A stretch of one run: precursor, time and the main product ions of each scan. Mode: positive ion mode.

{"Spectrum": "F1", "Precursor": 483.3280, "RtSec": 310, "peaks": [[121.102, 7], [123.081, 6], [151.117, 6], [152.102, 7], [168.110, 5], [169.134, 100], [170.119, 8], [170.139, 10], [171.105, 15], [179.138, 5], [185.126, 5], [189.112, 54], [195.132, 12], [213.152, 8], [277.221, 23], [278.228, 5], [279.220, 5], [293.213, 15], [295.190, 7], [295.231, 24], [327.219, 6], [327.258, 6], [352.218, 7], [365.223, 7], [463.283, 5], [480.280, 9], [481.349, 7], [481.391, 9]]}

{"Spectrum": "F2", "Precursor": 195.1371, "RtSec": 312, "peaks": [[93.057, 50], [95.039, 47], [120.082, 35], [130.976, 14], [133.095, 46], [149.107, 59], [152.064, 47], [159.090, 55], [159.122, 44], [167.071, 67], [178.167, 31], [195.135, 100]]}

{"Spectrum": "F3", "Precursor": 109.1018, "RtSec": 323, "peaks": [[98.516, 14], [109.100, 100]]}

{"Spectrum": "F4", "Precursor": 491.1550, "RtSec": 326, "peaks": [[105.034, 14], [149.060, 16], [150.063, 2], [160.991, 6], [179.001, 3], [197.012, 4], [267.054, 4], [285.065, 4], [334.096, 100], [335.101, 10], [336.101, 2], [371.080, 7], [389.094, 5], [475.108, 17], [476.112, 5]]}

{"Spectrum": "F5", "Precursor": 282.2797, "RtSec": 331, "peaks": [[84.048, 44], [93.022, 51], [95.091, 57], [102.016, 51], [102.037, 37], [105.019, 36], [109.101, 48], [111.068, 60], [137.129, 44], [147.118, 100], [149.055, 64], [173.120, 48], [207.101, 39], [211.061, 45], [215.027, 36], [219.258, 52], [221.121, 38], [230.119, 62], [249.153, 42], [252.249, 56], [253.277, 39], [256.150, 92], [263.156, 39], [263.224, 42], [263.242, 44], [265.015, 37], [266.216, 55], [266.249, 39]]}

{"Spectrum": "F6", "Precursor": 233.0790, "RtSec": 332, "peaks": [[95.081, 3], [111.088, 2], [121.109, 5], [134.103, 3], [149.133, 4], [173.108, 3], [195.075, 3], [197.014, 3], [215.011, 4], [217.186, 11], [233.079, 100]]}

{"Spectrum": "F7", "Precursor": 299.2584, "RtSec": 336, "peaks": [[100.072, 58], [101.068, 41], [109.095, 76], [114.999, 39], [123.122, 33], [143.073, 39], [153.077, 35], [162.130, 33], [183.100, 32], [183.172, 32], [193.150, 33], [203.023, 41], [209.157, 33], [211.186, 32], [223.134, 44], [226.185, 32], [233.232, 32], [239.224, 39], [245.232, 61], [253.253, 34], [263.240, 62], [264.260, 59], [279.236, 94], [280.209, 42], [280.239, 55], [281.244, 93], [282.286, 100], [297.190, 42]]}

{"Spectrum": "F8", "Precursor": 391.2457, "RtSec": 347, "peaks": [[93.055, 8], [94.063, 7], [105.068, 7], [110.072, 7], [117.106, 6], [123.084, 8], [129.087, 6], [135.080, 9], [163.127, 7], [169.114, 6], [181.125, 7], [195.067, 8], [220.211, 8], [237.045, 7], [245.145, 6], [247.156, 8], [263.199, 10], [263.234, 12], [308.216, 15], [333.138, 8], [333.157, 10], [372.287, 7], [374.230, 8], [388.988, 7], [389.175, 6], [389.255, 9], [389.341, 19], [391.243, 100]]}

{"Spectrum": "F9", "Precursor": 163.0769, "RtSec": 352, "peaks": [[105.034, 47], [106.035, 7], [121.105, 8], [163.073, 100]]}

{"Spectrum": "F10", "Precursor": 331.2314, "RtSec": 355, "peaks": [[88.029, 10], [95.083, 15], [101.046, 11], [105.033, 10], [109.082, 11], [111.116, 14], [115.078, 10], [123.109, 11], [130.052, 11], [149.061, 98], [150.054, 9], [169.072, 13], [172.089, 14], [175.103, 10], [209.125, 10], [229.131, 13], [239.198, 9], [268.269, 69], [293.193, 11], [295.161, 10], [295.204, 10], [313.218, 100], [313.278, 12], [314.226, 10], [314.264, 11], [315.118, 13], [329.301, 10], [331.236, 32]]}

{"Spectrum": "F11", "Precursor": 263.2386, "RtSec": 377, "peaks": [[81.074, 15], [82.075, 18], [91.049, 29], [93.071, 20], [95.080, 14], [109.051, 15], [109.107, 14], [115.078, 11], [123.119, 28], [137.099, 23], [137.135, 13], [149.136, 39], [155.141, 19], [165.156, 22], [167.147, 23], [175.147, 19], [179.176, 7], [192.101, 3], [202.122, 20], [211.120, 13], [219.151, 9], [219.217, 12], [221.134, 8], [235.250, 16], [245.176, 17], [245.226, 100], [246.208, 12], [246.236, 20]]}

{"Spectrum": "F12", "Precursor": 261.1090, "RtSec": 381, "peaks": [[81.069, 3], [109.149, 3], [128.118, 3], [147.108, 3], [148.112, 4], [150.132, 3], [162.147, 1], [163.105, 3], [171.114, 1], [177.162, 2], [182.197, 3], [188.083, 3], [189.172, 4], [207.164, 2], [227.186, 3], [233.209, 3], [243.167, 4], [243.216, 3], [245.207, 6], [259.201, 6], [261.109, 100]]}

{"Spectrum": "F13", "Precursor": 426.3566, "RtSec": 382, "peaks": [[85.030, 6], [99.060, 2], [99.080, 2], [112.077, 5], [123.109, 2], [128.113, 2], [137.095, 2], [144.103, 3], [161.099, 2], [165.128, 3], [166.088, 5], [173.127, 2], [213.112, 2], [223.195, 2], [228.239, 2], [265.256, 3], [277.215, 3], [279.234, 2], [353.285, 2], [367.248, 3], [407.281, 3], [407.311, 2], [408.339, 2], [410.295, 2], [424.260, 3], [424.339, 2], [424.397, 2], [426.356, 100]]}

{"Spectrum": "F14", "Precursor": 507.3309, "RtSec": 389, "peaks": [[95.082, 3], [133.086, 6], [135.119, 2], [137.051, 3], [151.109, 2], [154.146, 3], [166.129, 2], [187.127, 2], [211.092, 5], [225.175, 2], [233.126, 2], [265.121, 2], [277.222, 2], [299.187, 2], [319.192, 3], [319.225, 6], [320.220, 2], [327.202, 5], [351.206, 2], [365.340, 5], [375.255, 3], [504.422, 6], [505.192, 2], [505.318, 10], [505.371, 2], [505.407, 5], [505.439, 3], [507.330, 100]]}

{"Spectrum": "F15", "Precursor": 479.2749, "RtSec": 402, "peaks": [[133.088, 2], [136.999, 20], [173.001, 5], [175.005, 2], [191.009, 11], [193.062, 9], [200.996, 9], [219.005, 91], [219.995, 3], [237.015, 8], [249.123, 6], [275.066, 9], [283.176, 5], [293.078, 10], [349.087, 4], [349.141, 38], [350.143, 4], [405.135, 3], [405.202, 30], [406.204, 9], [423.212, 10], [424.207, 3], [465.319, 3], [465.379, 21], [477.277, 3], [477.313, 4], [477.350, 4], [479.275, 100]]}

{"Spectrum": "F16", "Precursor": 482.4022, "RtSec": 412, "peaks": [[89.058, 4], [133.088, 10], [177.108, 10], [178.118, 3], [183.214, 7], [184.218, 3], [221.139, 5], [239.154, 5], [248.133, 3], [271.259, 5], [276.205, 3], [279.232, 4], [283.116, 3], [283.173, 26], [284.178, 6], [377.264, 3], [377.326, 3], [463.290, 3], [465.262, 7], [465.377, 100], [466.379, 27], [467.336, 3], [467.384, 4], [479.318, 3], [480.333, 3], [480.390, 3], [480.442, 4], [482.398, 61]]}

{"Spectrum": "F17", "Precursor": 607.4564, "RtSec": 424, "peaks": [[95.085, 11], [151.113, 9], [159.121, 8], [177.119, 9], [179.146, 14], [189.112, 11], [195.141, 14], [207.098, 8], [243.214, 7], [249.188, 7], [277.215, 87], [278.218, 18], [279.234, 11], [293.212, 32], [295.225, 100], [296.230, 18], [353.254, 11], [417.344, 9], [435.344, 8], [471.352, 8], [489.352, 11], [571.437, 9], [589.438, 16], [590.441, 13], [604.449, 10], [605.384, 12], [605.431, 11], [607.449, 15]]}

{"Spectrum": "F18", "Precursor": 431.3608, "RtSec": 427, "peaks": [[125.095, 10], [148.051, 7], [151.078, 9], [153.043, 11], [179.051, 7], [179.067, 9], [197.076, 19], [198.081, 8], [207.110, 8], [225.077, 88], [226.079, 15], [241.213, 6], [243.086, 16], [253.149, 6], [281.123, 18], [281.144, 14], [282.139, 8], [299.148, 27], [317.208, 9], [355.208, 32], [356.202, 10], [356.238, 7], [411.363, 8], [429.258, 11], [429.294, 9], [429.343, 18], [429.381, 12], [431.360, 100]]}

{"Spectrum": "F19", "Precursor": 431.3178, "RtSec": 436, "peaks": [[149.063, 36], [150.071, 3], [167.075, 100], [168.076, 5], [169.072, 7], [297.235, 2], [301.217, 2], [323.297, 3], [415.320, 4], [429.259, 2], [429.341, 3], [431.315, 26]]}

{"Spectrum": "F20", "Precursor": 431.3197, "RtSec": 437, "peaks": [[120.083, 6], [149.061, 47], [150.035, 6], [164.153, 6], [166.080, 14], [166.998, 7], [167.072, 100], [168.083, 9], [169.070, 12], [178.172, 6], [189.164, 6], [205.093, 7], [264.275, 6], [288.240, 8], [297.241, 8], [301.203, 24], [302.179, 7], [302.216, 7], [317.220, 7], [318.204, 12], [319.107, 7], [329.246, 6], [371.296, 6], [412.295, 6], [429.301, 16], [429.325, 20], [429.371, 10], [431.317, 52]]}

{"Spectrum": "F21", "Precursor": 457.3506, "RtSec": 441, "peaks": [[85.057, 1], [87.010, 1], [93.069, 2], [95.084, 4], [97.104, 2], [107.079, 1], [119.090, 1], [168.136, 3], [175.142, 1], [181.041, 1], [181.082, 2], [183.115, 2], [210.097, 1], [215.146, 2], [236.173, 2], [249.162, 1], [263.282, 1], [265.262, 2], [271.157, 2], [291.195, 1], [299.172, 1], [368.329, 2], [421.348, 2], [439.303, 3], [439.355, 2], [441.351, 2], [455.373, 2], [457.347, 100]]}

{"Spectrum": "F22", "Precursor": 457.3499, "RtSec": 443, "peaks": [[133.104, 4], [161.081, 7], [172.071, 5], [181.082, 7], [187.125, 4], [191.150, 5], [193.120, 5], [195.022, 6], [197.010, 5], [208.176, 7], [217.189, 4], [223.211, 5], [243.144, 5], [245.075, 6], [245.204, 4], [255.080, 5], [285.183, 4], [299.263, 5], [309.143, 8], [322.228, 5], [328.189, 4], [339.323, 4], [421.319, 6], [423.408, 4], [455.264, 6], [455.338, 10], [455.405, 5], [457.356, 100]]}

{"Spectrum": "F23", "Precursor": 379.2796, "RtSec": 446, "peaks": [[98.983, 24], [99.080, 24], [108.084, 38], [111.045, 42], [116.073, 56], [118.085, 40], [132.096, 44], [166.093, 24], [169.121, 34], [175.117, 29], [178.171, 26], [185.096, 37], [195.125, 39], [221.222, 34], [236.155, 38], [247.144, 32], [265.240, 23], [273.265, 29], [277.182, 25], [291.177, 27], [339.126, 28], [360.211, 23], [360.265, 38], [361.238, 26], [377.218, 25], [377.255, 38], [377.334, 100], [377.381, 26]]}

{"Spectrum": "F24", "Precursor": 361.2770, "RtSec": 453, "peaks": [[105.038, 82], [105.927, 2], [106.011, 3], [122.964, 2], [123.017, 8], [123.049, 100], [124.051, 9], [125.042, 9], [125.092, 2], [133.073, 3], [140.116, 2], [163.077, 8], [164.039, 2], [164.073, 3], [221.222, 3], [246.223, 2], [249.178, 3], [266.266, 2], [290.279, 2], [343.119, 2], [359.254, 45], [361.275, 33]]}

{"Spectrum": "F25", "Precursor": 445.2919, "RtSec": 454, "peaks": [[129.099, 8], [161.135, 6], [167.065, 6], [169.090, 6], [173.095, 7], [185.135, 6], [231.176, 6], [256.150, 7], [259.083, 6], [267.187, 7], [280.235, 7], [287.071, 6], [299.237, 7], [301.214, 100], [302.199, 9], [303.223, 8], [391.333, 6], [393.348, 9], [404.307, 6], [409.341, 6], [427.363, 10], [428.322, 6], [428.363, 7], [429.355, 8], [442.367, 8], [443.271, 10], [443.334, 35], [445.292, 67]]}

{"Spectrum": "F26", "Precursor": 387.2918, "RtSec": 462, "peaks": [[102.056, 3], [103.080, 4], [105.038, 100], [106.043, 3], [106.061, 4], [107.016, 4], [120.067, 3], [121.097, 3], [122.880, 4], [123.048, 94], [124.028, 4], [125.038, 5], [125.076, 4], [130.060, 4], [148.056, 16], [162.084, 3], [199.193, 3], [203.040, 3], [239.226, 3], [275.179, 6], [277.212, 4], [281.236, 3], [290.278, 3], [351.201, 3], [369.255, 3], [385.319, 4], [385.350, 4], [387.289, 19]]}

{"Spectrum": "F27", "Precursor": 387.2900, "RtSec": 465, "peaks": [[102.037, 2], [105.037, 98], [106.042, 5], [123.003, 4], [123.048, 100], [124.050, 6], [125.046, 4], [130.052, 4], [323.286, 3], [385.304, 3], [387.293, 11]]}

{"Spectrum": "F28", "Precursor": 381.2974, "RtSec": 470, "peaks": [[97.104, 16], [100.076, 75], [101.064, 13], [105.070, 100], [106.081, 16], [109.090, 13], [109.106, 16], [113.093, 14], [118.090, 37], [122.100, 44], [123.107, 14], [132.101, 24], [133.101, 22], [148.052, 13], [174.977, 17], [181.164, 14], [189.015, 15], [205.164, 17], [206.016, 14], [218.162, 13], [224.248, 13], [227.179, 17], [229.154, 18], [260.198, 22], [357.182, 18], [362.303, 17], [366.353, 14], [379.272, 19]]}

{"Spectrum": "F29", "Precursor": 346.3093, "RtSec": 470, "peaks": [[90.961, 2], [105.049, 3], [105.070, 12], [106.034, 3], [122.094, 10], [123.115, 2], [143.075, 3], [147.112, 5], [163.070, 3], [165.074, 3], [173.128, 1], [184.060, 2], [203.131, 3], [224.162, 3], [229.161, 3], [242.221, 2], [247.240, 4], [255.174, 2], [276.247, 3], [284.299, 3], [300.205, 2], [306.270, 3], [341.227, 3], [344.325, 2], [344.680, 2], [346.306, 100]]}

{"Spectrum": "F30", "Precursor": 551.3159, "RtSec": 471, "peaks": [[124.077, 2], [133.092, 2], [161.059, 3], [176.153, 2], [251.210, 2], [256.195, 4], [265.242, 2], [267.111, 3], [269.188, 3], [275.195, 2], [276.198, 2], [277.216, 3], [279.220, 2], [283.265, 2], [295.231, 3], [296.226, 4], [337.277, 3], [449.241, 4], [451.253, 2], [477.236, 4], [486.361, 6], [495.253, 5], [531.407, 2], [536.393, 2], [548.388, 6], [549.291, 6], [549.369, 52], [551.317, 100]]}

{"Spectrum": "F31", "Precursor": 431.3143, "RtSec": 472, "peaks": [[95.052, 40], [95.087, 83], [109.095, 48], [120.068, 57], [123.120, 44], [136.054, 40], [148.058, 41], [151.079, 44], [166.095, 50], [166.125, 73], [167.070, 81], [167.133, 47], [173.064, 41], [184.104, 53], [187.149, 76], [203.109, 45], [210.159, 42], [222.189, 78], [258.193, 49], [262.235, 49], [286.179, 42], [297.279, 62], [315.300, 54], [318.226, 45], [413.355, 100], [417.232, 58], [429.303, 98], [429.397, 56]]}

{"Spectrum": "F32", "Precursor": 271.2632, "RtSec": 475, "peaks": [[111.080, 80], [113.097, 78], [117.095, 100], [154.125, 74], [178.137, 59], [179.123, 74], [212.165, 47], [242.148, 45], [244.153, 24]]}

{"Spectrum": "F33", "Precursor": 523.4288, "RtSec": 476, "peaks": [[85.026, 12], [95.088, 20], [147.120, 15], [155.095, 11], [161.099, 11], [168.148, 12], [177.132, 14], [187.143, 11], [189.119, 14], [190.086, 11], [195.133, 16], [196.147, 12], [208.172, 58], [209.193, 13], [211.206, 62], [265.233, 15], [277.218, 85], [278.216, 36], [280.225, 12], [295.227, 100], [296.233, 12], [351.323, 14], [437.319, 13], [507.382, 12], [521.359, 28], [521.381, 25], [521.414, 15], [523.430, 15]]}

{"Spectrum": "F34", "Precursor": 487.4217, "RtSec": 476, "peaks": [[97.105, 2], [113.120, 3], [149.127, 4], [151.145, 3], [163.146, 2], [166.088, 3], [170.116, 3], [174.097, 3], [183.145, 4], [206.153, 3], [207.100, 3], [209.173, 3], [212.114, 2], [217.196, 3], [228.204, 3], [249.207, 3], [277.176, 3], [278.106, 3], [278.227, 2], [314.229, 4], [345.238, 3], [364.223, 2], [429.230, 2], [455.345, 3], [472.352, 2], [485.328, 3], [485.378, 5], [487.416, 100]]}

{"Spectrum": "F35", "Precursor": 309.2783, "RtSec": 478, "peaks": [[93.070, 50], [97.107, 71], [98.061, 100], [109.096, 45], [111.057, 59], [111.109, 44], [112.110, 68], [125.129, 44], [135.093, 43], [139.118, 61], [140.149, 51], [155.131, 51], [156.134, 54], [163.134, 49], [167.143, 88], [181.124, 46], [181.164, 54], [189.157, 46], [203.175, 45], [208.152, 58], [209.121, 49], [249.274, 64], [256.270, 60], [291.189, 65], [291.274, 99], [292.207, 53], [293.202, 58], [293.274, 47]]}

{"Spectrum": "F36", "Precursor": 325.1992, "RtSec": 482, "peaks": [[95.047, 4], [95.090, 6], [115.079, 4], [121.085, 3], [133.105, 3], [156.129, 4], [156.185, 3], [160.119, 4], [213.178, 6], [228.191, 3], [247.224, 9], [249.254, 3], [254.240, 4], [261.159, 3], [264.170, 3], [265.217, 3], [266.255, 4], [278.224, 4], [279.199, 3], [280.227, 3], [284.262, 4], [284.292, 4], [291.206, 4], [306.254, 4], [307.261, 6], [323.213, 6], [323.278, 3], [325.198, 100]]}

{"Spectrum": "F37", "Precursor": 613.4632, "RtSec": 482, "peaks": [[169.104, 59], [175.148, 46], [206.108, 46], [241.194, 47], [261.098, 63], [276.238, 57], [277.222, 66], [279.237, 67], [291.181, 47], [295.232, 48], [299.208, 60], [305.247, 47], [309.184, 53], [317.187, 49], [319.223, 45], [335.224, 51], [339.197, 49], [339.295, 66], [349.134, 47], [425.342, 95], [488.364, 45], [521.415, 68], [593.444, 69], [595.456, 75], [610.463, 53], [611.402, 100], [611.474, 94], [611.548, 47]]}

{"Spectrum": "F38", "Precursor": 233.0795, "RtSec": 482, "peaks": [[107.033, 90], [139.957, 16], [160.089, 50], [162.080, 100], [205.218, 83]]}

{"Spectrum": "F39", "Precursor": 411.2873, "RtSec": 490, "peaks": [[95.094, 7], [119.088, 7], [130.021, 6], [130.043, 6], [130.061, 9], [131.066, 7], [139.118, 6], [146.117, 5], [148.056, 13], [187.099, 5], [207.140, 6], [211.146, 5], [223.138, 6], [225.146, 5], [231.173, 6], [265.253, 5], [281.233, 5], [323.227, 7], [324.283, 8], [337.292, 5], [365.315, 5], [384.152, 5], [391.320, 5], [393.245, 6], [398.229, 8], [409.303, 7], [409.325, 7], [411.292, 100]]}

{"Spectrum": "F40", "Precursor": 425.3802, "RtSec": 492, "peaks": [[85.105, 31], [86.096, 24], [97.097, 27], [109.100, 34], [132.101, 31], [135.122, 37], [145.071, 29], [149.110, 25], [149.130, 45], [172.133, 31], [180.985, 58], [191.175, 78], [205.193, 100], [207.169, 26], [207.184, 25], [217.192, 67], [245.229, 46], [259.239, 25], [271.244, 35], [277.206, 29], [381.338, 26], [406.342, 31], [407.367, 37], [407.388, 52], [409.289, 38], [423.201, 28], [423.313, 60], [423.367, 37]]}

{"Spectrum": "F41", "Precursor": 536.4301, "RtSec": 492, "peaks": [[155.100, 18], [170.122, 22], [170.161, 18], [170.193, 21], [173.100, 16], [178.176, 16], [181.160, 17], [195.136, 23], [224.153, 16], [224.202, 82], [225.214, 20], [231.223, 23], [239.169, 16], [240.193, 28], [241.200, 23], [242.212, 29], [256.179, 17], [257.135, 17], [258.208, 48], [259.209, 21], [277.215, 30], [278.226, 37], [279.231, 100], [280.232, 60], [295.232, 21], [296.241, 26], [533.401, 49], [534.428, 42]]}

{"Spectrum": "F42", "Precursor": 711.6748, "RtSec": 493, "peaks": [[256.264, 6], [277.215, 2], [326.341, 100], [327.299, 3], [327.344, 27], [328.349, 3], [386.253, 4], [386.343, 97], [387.344, 29], [388.354, 4], [708.500, 2], [709.566, 3]]}

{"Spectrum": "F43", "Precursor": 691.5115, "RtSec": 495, "peaks": [[137.008, 14], [169.145, 13], [189.111, 13], [193.083, 14], [254.107, 13], [263.173, 13], [276.176, 14], [277.208, 14], [279.224, 28], [292.186, 16], [295.222, 15], [309.210, 13], [351.264, 13], [365.099, 14], [365.250, 13], [376.277, 13], [378.301, 15], [379.153, 13], [399.338, 14], [409.209, 17], [409.258, 29], [410.230, 16], [410.262, 13], [447.279, 14], [503.342, 13], [689.309, 14], [689.418, 37], [689.486, 100]]}

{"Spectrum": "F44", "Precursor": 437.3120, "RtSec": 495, "peaks": [[83.084, 59], [100.108, 56], [131.121, 46], [147.116, 62], [149.054, 67], [155.020, 100], [157.012, 44], [174.148, 46], [175.085, 58], [181.089, 48], [206.156, 56], [231.174, 70], [232.149, 53], [234.111, 42], [256.270, 39], [257.213, 44], [266.247, 53], [287.065, 44], [292.166, 52], [292.192, 38], [337.159, 39], [355.264, 93], [371.353, 47], [402.286, 51], [419.248, 45], [419.279, 55], [421.246, 39], [421.338, 76]]}

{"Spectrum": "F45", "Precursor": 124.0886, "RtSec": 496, "peaks": [[124.065, 22], [124.087, 100]]}

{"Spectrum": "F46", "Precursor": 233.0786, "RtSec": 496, "peaks": [[232.201, 14], [232.960, 16], [233.082, 100]]}

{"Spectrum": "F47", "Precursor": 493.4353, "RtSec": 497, "peaks": [[99.084, 5], [114.093, 5], [121.099, 4], [151.115, 5], [154.082, 4], [169.107, 5], [184.128, 4], [184.170, 7], [212.164, 14], [215.175, 4], [221.120, 5], [227.123, 4], [229.190, 100], [230.200, 9], [242.208, 4], [244.212, 4], [257.211, 5], [277.221, 5], [319.224, 4], [324.332, 4], [365.291, 4], [367.351, 5], [411.241, 4], [490.441, 4], [491.336, 5], [491.367, 12], [491.470, 8], [493.440, 89]]}

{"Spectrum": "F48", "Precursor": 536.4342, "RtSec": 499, "peaks": [[85.068, 15], [154.124, 15], [155.109, 27], [189.117, 16], [222.154, 13], [224.201, 34], [225.204, 13], [242.211, 100], [256.196, 12], [258.210, 41], [259.206, 24], [265.254, 18], [277.221, 61], [279.245, 18], [280.236, 17], [282.280, 18], [283.276, 13], [295.205, 14], [295.234, 25], [296.213, 16], [315.225, 14], [345.324, 12], [364.316, 19], [382.334, 13], [533.384, 39], [534.322, 26], [534.380, 59], [534.423, 22]]}

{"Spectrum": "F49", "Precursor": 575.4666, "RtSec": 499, "peaks": [[98.061, 35], [172.123, 30], [183.098, 34], [189.118, 30], [195.148, 32], [201.144, 28], [232.149, 36], [240.194, 48], [241.197, 37], [261.234, 30], [263.232, 53], [264.263, 34], [275.171, 28], [275.203, 75], [277.221, 100], [278.162, 28], [279.223, 52], [290.191, 40], [293.215, 54], [294.230, 43], [295.226, 32], [295.239, 36], [297.243, 37], [389.337, 42], [425.313, 30], [557.470, 38], [573.362, 33], [573.415, 30]]}

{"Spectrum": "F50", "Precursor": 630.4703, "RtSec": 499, "peaks": [[165.123, 41], [176.153, 30], [197.095, 31], [209.105, 31], [210.129, 39], [211.113, 41], [227.194, 31], [244.217, 39], [272.206, 32], [274.178, 42], [275.187, 31], [277.199, 35], [279.236, 56], [294.209, 32], [335.213, 55], [336.229, 40], [337.273, 84], [348.229, 39], [351.225, 56], [351.252, 40], [353.265, 40], [374.262, 36], [612.482, 44], [613.472, 100], [614.488, 55], [615.493, 35], [628.439, 43], [630.475, 87]]}

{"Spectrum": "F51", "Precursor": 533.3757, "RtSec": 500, "peaks": [[119.088, 7], [123.118, 6], [169.091, 5], [184.195, 5], [216.129, 4], [223.214, 6], [227.214, 6], [231.143, 4], [242.207, 7], [251.215, 6], [253.182, 6], [254.212, 10], [255.203, 5], [256.155, 7], [256.184, 5], [277.183, 6], [280.247, 4], [284.234, 5], [289.175, 4], [295.219, 6], [335.211, 4], [468.317, 4], [472.311, 5], [473.360, 4], [512.422, 4], [530.393, 4], [531.366, 4], [533.382, 100]]}

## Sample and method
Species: Homo sapiens
Instrument: maXis
Extract: 80% methanol
Method: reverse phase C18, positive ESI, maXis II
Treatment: decomposition of donor body outdoors
Material: skin swab
Clinical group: deceased
Study: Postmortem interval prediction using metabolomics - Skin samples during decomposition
